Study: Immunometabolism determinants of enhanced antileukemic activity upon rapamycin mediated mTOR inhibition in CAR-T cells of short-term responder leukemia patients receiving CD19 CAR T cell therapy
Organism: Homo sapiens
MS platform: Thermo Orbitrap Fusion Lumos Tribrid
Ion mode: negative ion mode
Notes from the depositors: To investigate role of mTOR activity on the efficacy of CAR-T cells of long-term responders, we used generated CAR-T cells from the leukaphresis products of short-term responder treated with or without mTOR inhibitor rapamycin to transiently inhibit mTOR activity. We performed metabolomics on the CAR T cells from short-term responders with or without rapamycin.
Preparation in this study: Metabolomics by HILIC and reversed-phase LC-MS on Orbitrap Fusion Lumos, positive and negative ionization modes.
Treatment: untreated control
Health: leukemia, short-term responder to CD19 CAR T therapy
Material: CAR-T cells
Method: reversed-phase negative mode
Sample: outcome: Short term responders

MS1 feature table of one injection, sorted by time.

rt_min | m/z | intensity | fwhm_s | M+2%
1.91 | 468.1296 | 1.9e5 | 7 | -
1.91 | 333.8774 | 1.9e5 | 7 | -
1.91 | 565.8345 | 1.1e5 | 5 | -
1.91 | 396.8914 | 1.0e5 | 6 | -
1.91 | 293.8849 | 8.9e4 | 9 | -
1.91 | 547.8682 | 8.2e4 | 5 | -
1.91 | 505.8969 | 7.3e4 | 5 | -
1.92 | 309.9012 | 4.1e5 | 9 | -
1.92 | 112.9787 | 3.7e5 | 8 | -
1.92 | 361.8724 | 2.0e5 | 7 | 32
1.92 | 154.9738 | 2.0e5 | 7 | -
1.92 | 333.8386 | 1.4e5 | 10 | -
1.92 | 309.8797 | 9.0e4 | 21 | -
1.92 | 362.9409 | 8.7e4 | 6 | -
1.92 | 258.9158 | 8.6e4 | 11 | -
1.92 | 683.8437 | 7.8e4 | 5 | -
1.92 | 238.8583 | 7.7e4 | 9 | -
1.92 | 532.8662 | 7.4e4 | 5 | -
1.93 | 277.8212 | 6.5e5 | 10 | -
1.93 | 520.9104 | 4.5e5 | 5 | -
1.93 | 283.8560 | 3.4e5 | 7 | -
1.93 | 180.9732 | 3.0e5 | 12 | -
1.93 | 285.8530 | 2.2e5 | 9 | -
1.93 | 249.9638 | 1.8e5 | 7 | -
1.93 | 271.8318 | 1.4e5 | 10 | -
1.93 | 355.8376 | 1.4e5 | 7 | -
1.93 | 656.8864 | 1.3e5 | 4 | -
1.93 | 170.9444 | 1.0e5 | 7 | -
1.93 | 232.9445 | 7.9e4 | 10 | -
1.94 | 335.8356 | 8.8e4 | 10 | -
1.94 | 349.8481 | 8.0e4 | 7 | -
1.98 | 128.0290 | 8.0e4 | 3 | -
1.99 | 340.9453 | 1.7e5 | 7 | -
1.99 | 264.0102 | 1.7e5 | 6 | -
1.99 | 366.8932 | 1.5e5 | 5 | -
1.99 | 368.8903 | 8.2e4 | 5 | -
1.99 | 389.8855 | 7.8e4 | 7 | -
1.99 | 408.9330 | 7.4e4 | 7 | -
2.00 | 226.0123 | 2.3e5 | 6 | -
2.00 | 309.9896 | 1.9e5 | 4 | -
2.00 | 398.9811 | 1.2e5 | 6 | -
2.00 | 228.9680 | 8.3e4 | 6 | -
2.00 | 312.9117 | 8.0e4 | 6 | -
2.00 | 286.8816 | 8.0e4 | 5 | -
2.00 | 257.9932 | 7.9e4 | 6 | -
2.01 | 185.9940 | 7.4e5 | 6 | 35
2.01 | 279.0598 | 7.2e5 | 4 | -
2.01 | 272.9578 | 6.2e5 | 6 | -
2.01 | 227.9605 | 4.1e5 | 6 | 16
2.01 | 252.9003 | 3.5e5 | 5 | -
2.01 | 247.9942 | 3.3e5 | 6 | -
2.01 | 262.9290 | 3.0e5 | 6 | -
2.01 | 267.9531 | 2.3e5 | 6 | -
2.01 | 376.9991 | 1.5e5 | 6 | -
2.01 | 217.9313 | 1.4e5 | 5 | -
2.01 | 348.8882 | 1.3e5 | 5 | -
2.01 | 346.0695 | 1.3e5 | 6 | -
2.01 | 257.0780 | 1.1e5 | 4 | -
2.01 | 345.9664 | 9.5e4 | 4 | 37
2.01 | 278.9237 | 9.1e4 | 6 | -
2.01 | 281.9735 | 8.1e4 | 6 | -
2.02 | 292.8711 | 3.4e5 | 5 | 11
2.02 | 254.8973 | 2.4e5 | 5 | -
2.02 | 112.9819 | 2.2e5 | 3 | -
2.02 | 235.9680 | 1.3e5 | 6 | -
2.02 | 246.9346 | 1.1e5 | 5 | -
2.02 | 264.9261 | 9.8e4 | 6 | -
2.02 | 298.9058 | 9.1e4 | 5 | -
2.02 | 350.8854 | 8.6e4 | 5 | -
2.02 | 244.9629 | 8.1e4 | 6 | -
2.02 | 253.9081 | 8.0e4 | 5 | -
2.03 | 322.9404 | 8.8e4 | 7 | -
2.03 | 210.9578 | 7.4e4 | 5 | -
2.04 | 117.9287 | 7.1e5 | 55 | -
2.04 | 160.8421 | 5.2e5 | 17 | -
2.04 | 162.8392 | 5.1e5 | 17 | -
2.04 | 180.0667 | 4.1e5 | 5 | -
2.04 | 248.0541 | 1.9e5 | 5 | -
2.04 | 164.8362 | 1.5e5 | 18 | -
2.05 | 238.0253 | 8.0e4 | 5 | -
2.05 | 181.8380 | 7.3e4 | 17 | -
2.06 | 115.0036 | 1.6e5 | 5 | -
2.07 | 658.9868 | 1.1e5 | 21 | -
2.08 | 566.0513 | 2.7e5 | 22 | -
2.08 | 164.9571 | 2.5e5 | 26 | -
2.08 | 664.0571 | 2.1e5 | 7 | 17
2.08 | 243.0623 | 1.4e5 | 6 | -
2.08 | 170.8709 | 1.1e5 | 9 | -
2.08 | 196.9411 | 1.1e5 | 22 | -
2.08 | 136.8946 | 8.3e4 | 21 | -
2.09 | 118.9269 | 1.8e5 | 31 | -
2.09 | 188.9077 | 1.7e5 | 22 | -
2.09 | 655.1092 | 1.5e5 | 7 | -
2.09 | 101.9411 | 8.3e4 | 11 | -
2.10 | 145.9308 | 7.2e5 | 20 | -
2.10 | 135.9020 | 2.7e5 | 17 | -
2.10 | 180.8998 | 1.8e5 | 19 | -
2.10 | 192.9290 | 1.7e5 | 24 | -
2.10 | 163.8470 | 1.7e5 | 9 | -
2.10 | 231.9318 | 1.4e5 | 20 | -
